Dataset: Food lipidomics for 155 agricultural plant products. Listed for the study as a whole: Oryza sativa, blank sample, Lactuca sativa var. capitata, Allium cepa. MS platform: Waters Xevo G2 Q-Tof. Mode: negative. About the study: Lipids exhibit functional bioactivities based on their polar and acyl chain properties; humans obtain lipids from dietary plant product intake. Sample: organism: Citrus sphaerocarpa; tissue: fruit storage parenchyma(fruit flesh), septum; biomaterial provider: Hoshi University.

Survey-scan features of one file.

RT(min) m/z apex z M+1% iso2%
11.17 377.280 1.8e2 - - -
11.18 319.228 1.4e2 - - -
11.18 101.931 1.4e2 - - -
11.19 133.015 2.6e2 - - -
11.19 180.858 1.7e2 - - -
11.19 110.039 1.6e2 - - -
11.20 693.454 2.0e2 - - -
11.20 300.198 1.2e2 - - -
11.20 159.976 9.9e1 - - -
11.21 121.037 4.6e2 - - -
11.21 221.846 2.2e2 - - -
11.21 111.009 5.1e2 - - -
11.21 135.055 1.6e2 - - -
11.22 146.968 3.9e2 - - -
11.23 106.043 1.7e2 - - -
11.23 142.883 3.1e2 - - -
11.24 111.004 2.8e2 - - -
11.24 693.450 1.9e2 - - -
11.25 123.055 2.4e2 - - -
11.25 697.466 2.3e2 - - -
11.25 200.856 1.1e2 - - -
11.25 299.201 5.0e2 - - -
11.25 159.977 2.5e2 - - -
11.25 102.932 1.1e2 - - -
11.26 697.479 2.4e2 - - -
11.26 111.013 1.8e2 - - -
11.27 101.939 3.4e2 - - -
11.27 485.280 2.2e2 - - -
11.27 671.464 5.4e2 - - -
11.27 696.468 3.4e2 - - -
11.27 124.052 1.6e2 - - -
11.27 146.881 1.0e2 - - -
11.28 322.714 2.8e2 - - -
11.28 324.719 2.0e2 - - -
11.29 698.476 5.5e2 - - -
11.29 673.474 2.0e2 - - -
11.30 695.464 5.6e2 - - -
11.30 320.711 3.7e2 - - -
11.30 201.962 1.3e2 - - -
11.30 297.978 1.4e2 - - -
